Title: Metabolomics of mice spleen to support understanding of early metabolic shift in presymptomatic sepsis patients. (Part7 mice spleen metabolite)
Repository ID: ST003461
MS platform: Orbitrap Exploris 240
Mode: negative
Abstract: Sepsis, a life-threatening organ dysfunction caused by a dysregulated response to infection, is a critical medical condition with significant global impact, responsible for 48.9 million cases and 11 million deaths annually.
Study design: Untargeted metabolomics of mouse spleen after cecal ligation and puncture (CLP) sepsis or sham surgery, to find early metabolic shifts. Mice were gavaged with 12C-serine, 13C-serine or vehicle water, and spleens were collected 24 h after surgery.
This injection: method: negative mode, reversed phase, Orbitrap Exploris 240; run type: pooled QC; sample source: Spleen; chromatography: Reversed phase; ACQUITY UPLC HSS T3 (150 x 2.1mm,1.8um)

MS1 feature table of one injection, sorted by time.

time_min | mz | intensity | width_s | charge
4.80 | 288.157 | 6.0e4 | 3 | -
4.81 | 301.131 | 4.4e5 | 3 | 1
4.81 | 251.053 | 2.3e5 | 3 | -
4.81 | 274.141 | 1.5e5 | 3 | -
4.81 | 375.918 | 1.3e5 | 4 | -
4.81 | 318.167 | 1.3e5 | 3 | -
4.81 | 339.941 | 1.2e5 | 4 | -
4.81 | 420.974 | 1.1e5 | 3 | -
4.81 | 377.915 | 9.3e4 | 4 | -
4.81 | 349.970 | 8.2e4 | 3 | -
4.82 | 346.162 | 1.3e5 | 3 | 1
4.82 | 240.099 | 1.3e5 | 2 | -
4.82 | 286.105 | 1.1e5 | 2 | -
4.82 | 385.021 | 6.3e4 | 2 | -
4.83 | 886.465 | 3.2e5 | 3 | 2
4.83 | 288.120 | 1.6e5 | 3 | -
4.83 | 831.422 | 1.3e5 | 3 | -
4.83 | 345.178 | 7.2e4 | 3 | -
4.84 | 229.874 | 2.0e5 | 19 | -
4.84 | 244.130 | 2.0e5 | 3 | 1
4.84 | 238.858 | 8.7e4 | 17 | -
4.84 | 286.189 | 8.5e4 | 3 | -
4.84 | 373.209 | 8.4e4 | 3 | -
4.84 | 199.899 | 5.9e4 | 17 | -
4.85 | 215.868 | 4.5e5 | 8 | -
4.85 | 382.173 | 3.7e5 | 3 | 1
4.85 | 125.873 | 3.5e5 | 10 | -
4.85 | 227.894 | 2.7e5 | 17 | -
4.85 | 217.866 | 2.7e5 | 8 | -
4.85 | 127.870 | 2.2e5 | 10 | -
4.85 | 197.902 | 1.4e5 | 14 | -
4.85 | 205.840 | 1.4e5 | 4 | -
4.85 | 207.837 | 1.2e5 | 7 | -
4.85 | 628.270 | 1.1e5 | 3 | -
4.85 | 211.918 | 8.4e4 | 14 | -
4.85 | 123.902 | 6.6e4 | 17 | -
4.85 | 163.847 | 5.8e4 | 3 | -
4.86 | 231.099 | 4.8e5 | 3 | 1
4.86 | 199.072 | 1.2e5 | 3 | -
4.86 | 357.251 | 1.0e5 | 3 | -
4.86 | 414.247 | 7.2e4 | 3 | -
4.86 | 179.936 | 6.3e4 | 21 | -
4.87 | 277.086 | 4.6e5 | 4 | 1
4.87 | 515.146 | 1.3e5 | 2 | -
4.87 | 888.444 | 1.2e5 | 2 | -
4.87 | 561.152 | 9.5e4 | 2 | -
4.89 | 730.365 | 4.0e5 | 3 | 1
4.89 | 343.199 | 1.9e5 | 3 | -
4.89 | 258.146 | 1.6e5 | 3 | -
4.89 | 418.145 | 1.3e5 | 3 | -
4.89 | 393.040 | 1.2e5 | 3 | -
4.89 | 429.017 | 1.1e5 | 3 | -
4.89 | 431.013 | 8.1e4 | 3 | -
4.90 | 601.248 | 2.5e5 | 3 | 1
4.90 | 336.859 | 2.4e5 | 25 | -
4.90 | 136.910 | 2.4e5 | 24 | -
4.90 | 239.903 | 2.0e5 | 21 | -
4.90 | 219.845 | 1.4e5 | 11 | -
4.90 | 172.868 | 1.2e5 | 19 | -
4.90 | 438.211 | 1.0e5 | 3 | -
4.90 | 339.838 | 7.2e4 | 43 | -
4.90 | 667.353 | 6.9e4 | 3 | -
4.90 | 153.900 | 6.0e4 | 17 | -
4.91 | 160.842 | 4.3e5 | 22 | -
4.91 | 126.881 | 2.1e5 | 23 | -
4.91 | 180.900 | 2.1e5 | 24 | -
4.91 | 170.871 | 1.7e5 | 21 | -
4.91 | 302.172 | 1.5e5 | 3 | -
4.91 | 766.400 | 1.4e5 | 3 | -
4.91 | 128.878 | 1.3e5 | 22 | -
4.91 | 329.183 | 1.2e5 | 3 | -
4.91 | 695.349 | 1.2e5 | 3 | -
4.91 | 307.856 | 1.0e5 | 24 | -
4.91 | 221.842 | 9.3e4 | 13 | -
4.91 | 326.830 | 9.2e4 | 15 | -
4.91 | 257.914 | 8.8e4 | 19 | -
4.91 | 185.845 | 8.5e4 | 19 | -
4.91 | 315.168 | 7.8e4 | 3 | -
4.91 | 248.887 | 7.4e4 | 18 | -
4.91 | 231.871 | 7.1e4 | 17 | -
4.91 | 511.793 | 6.7e4 | 21 | -
4.91 | 193.877 | 6.4e4 | 20 | -
4.92 | 637.343 | 4.3e5 | 3 | 1
4.92 | 357.226 | 1.8e5 | 2 | -
4.92 | 800.942 | 1.2e5 | 3 | -
4.92 | 823.444 | 1.2e5 | 2 | 2
4.93 | 487.234 | 2.2e5 | 3 | 2
4.93 | 358.047 | 2.2e5 | 3 | -
4.93 | 351.932 | 1.9e5 | 3 | -
4.93 | 348.018 | 1.7e5 | 3 | -
4.93 | 568.140 | 1.3e5 | 3 | -
4.93 | 359.054 | 9.8e4 | 3 | -
4.93 | 288.157 | 8.9e4 | 3 | -
4.93 | 383.995 | 7.3e4 | 3 | -
4.94 | 643.318 | 5.2e5 | 3 | 1
4.94 | 273.073 | 4.5e5 | 3 | 1
4.94 | 361.961 | 3.7e5 | 3 | -
4.94 | 315.204 | 2.6e5 | 3 | -
4.94 | 466.279 | 2.4e5 | 3 | -
4.94 | 265.041 | 1.9e5 | 3 | -
4.94 | 815.428 | 1.8e5 | 3 | 2
4.94 | 363.958 | 1.2e5 | 3 | -
4.94 | 353.929 | 1.1e5 | 3 | -
4.94 | 290.063 | 9.7e4 | 3 | -
4.94 | 639.305 | 8.8e4 | 2 | -
4.95 | 518.249 | 5.0e5 | 3 | 1
4.95 | 694.315 | 4.3e5 | 3 | 1
4.95 | 357.251 | 2.8e5 | 3 | -
4.95 | 396.026 | 2.6e5 | 3 | 1
4.95 | 516.268 | 1.3e5 | 2 | -
4.95 | 409.257 | 1.2e5 | 3 | -
4.95 | 445.234 | 1.1e5 | 3 | -
4.95 | 455.263 | 1.1e5 | 3 | -
4.95 | 301.152 | 1.0e5 | 3 | -
4.95 | 523.250 | 9.7e4 | 3 | -
4.95 | 351.029 | 7.4e4 | 3 | -
4.95 | 365.097 | 7.0e4 | 2 | -
4.95 | 472.253 | 6.5e4 | 3 | -
4.96 | 420.225 | 2.4e5 | 3 | -
4.96 | 385.998 | 2.1e5 | 3 | 1
4.96 | 375.969 | 1.4e5 | 3 | -
4.96 | 359.157 | 9.9e4 | 3 | -
4.96 | 182.897 | 7.6e4 | 19 | -
4.96 | 377.966 | 7.3e4 | 3 | -
4.97 | 695.422 | 2.8e5 | 3 | 2
4.97 | 718.424 | 1.4e5 | 3 | 2
4.97 | 138.907 | 8.5e4 | 25 | -
4.99 | 723.932 | 2.1e5 | 3 | 2
4.99 | 766.386 | 1.5e5 | 3 | 1
4.99 | 746.935 | 9.2e4 | 3 | -
4.99 | 908.460 | 8.3e4 | 3 | -
4.99 | 358.173 | 6.4e4 | 3 | -
4.99 | 366.214 | 5.8e4 | 3 | -
5.00 | 382.011 | 4.7e5 | 3 | 1
5.00 | 326.984 | 2.9e5 | 3 | -
5.00 | 371.982 | 2.7e5 | 3 | 1
5.00 | 361.953 | 2.3e5 | 2 | -
5.00 | 351.081 | 1.4e5 | 2 | -
5.00 | 363.950 | 1.2e5 | 2 | -
5.00 | 383.114 | 8.6e4 | 3 | -
5.00 | 482.943 | 8.3e4 | 3 | -
5.00 | 415.231 | 6.5e4 | 3 | -
5.01 | 258.146 | 4.1e5 | 3 | -
5.01 | 325.989 | 3.3e5 | 3 | -
5.01 | 334.081 | 3.3e5 | 3 | -
5.01 | 337.013 | 2.9e5 | 3 | -
5.01 | 327.987 | 2.1e5 | 3 | -
5.01 | 326.997 | 1.5e5 | 2 | -
5.01 | 251.053 | 1.2e5 | 3 | -
5.01 | 372.139 | 9.1e4 | 3 | -
5.01 | 353.057 | 8.6e4 | 3 | -
5.01 | 328.981 | 7.4e4 | 3 | -
5.01 | 342.053 | 7.2e4 | 2 | -
5.01 | 259.070 | 7.1e4 | 3 | -
5.01 | 431.182 | 6.5e4 | 3 | -
5.02 | 338.015 | 2.2e5 | 3 | -
5.02 | 300.042 | 2.0e5 | 3 | -
5.02 | 291.021 | 1.6e5 | 3 | -
5.02 | 301.050 | 1.4e5 | 3 | -
5.02 | 524.284 | 1.2e5 | 4 | 1
5.02 | 374.012 | 1.0e5 | 3 | -
5.02 | 496.242 | 9.6e4 | 3 | -
5.02 | 317.093 | 9.3e4 | 3 | -
5.02 | 290.013 | 9.3e4 | 3 | -
5.02 | 409.988 | 9.2e4 | 3 | -
5.02 | 288.156 | 9.0e4 | 5 | -
5.02 | 344.051 | 8.2e4 | 3 | -
5.02 | 375.102 | 8.1e4 | 3 | -
5.02 | 419.009 | 8.1e4 | 3 | -
5.02 | 328.994 | 7.2e4 | 3 | -
5.02 | 434.086 | 7.1e4 | 3 | -
5.03 | 244.130 | 4.4e5 | 3 | 1
5.03 | 280.107 | 2.5e5 | 3 | -
5.03 | 290.136 | 1.9e5 | 3 | -
5.03 | 386.113 | 1.7e5 | 3 | -
5.03 | 245.097 | 1.6e5 | 3 | -
5.03 | 358.123 | 1.2e5 | 3 | -
5.03 | 354.176 | 8.5e4 | 3 | -
5.03 | 338.183 | 7.2e4 | 2 | -
5.04 | 439.195 | 3.9e5 | 3 | -
5.04 | 324.168 | 3.7e5 | 3 | -
5.04 | 385.257 | 1.4e5 | 3 | -
5.04 | 357.251 | 1.1e5 | 3 | -
5.04 | 358.047 | 9.8e4 | 3 | -
5.05 | 345.214 | 1.1e5 | 3 | -
5.05 | 205.035 | 1.0e5 | 10 | -
5.05 | 554.270 | 9.7e4 | 3 | -
5.05 | 482.187 | 8.2e4 | 3 | -
5.05 | 469.206 | 7.7e4 | 3 | -
5.05 | 383.134 | 6.9e4 | 3 | -
5.05 | 241.119 | 6.8e4 | 3 | -
5.05 | 368.194 | 6.3e4 | 4 | -
5.05 | 357.225 | 6.1e4 | 3 | -
5.05 | 420.098 | 6.1e4 | 3 | -
5.05 | 348.018 | 6.0e4 | 3 | -
5.06 | 89.024 | 3.9e5 | 37 | 1
5.06 | 413.004 | 3.8e5 | 3 | 1
5.06 | 803.236 | 3.1e5 | 3 | -
5.06 | 589.074 | 1.9e5 | 3 | -
5.06 | 135.032 | 1.6e5 | 3 | -
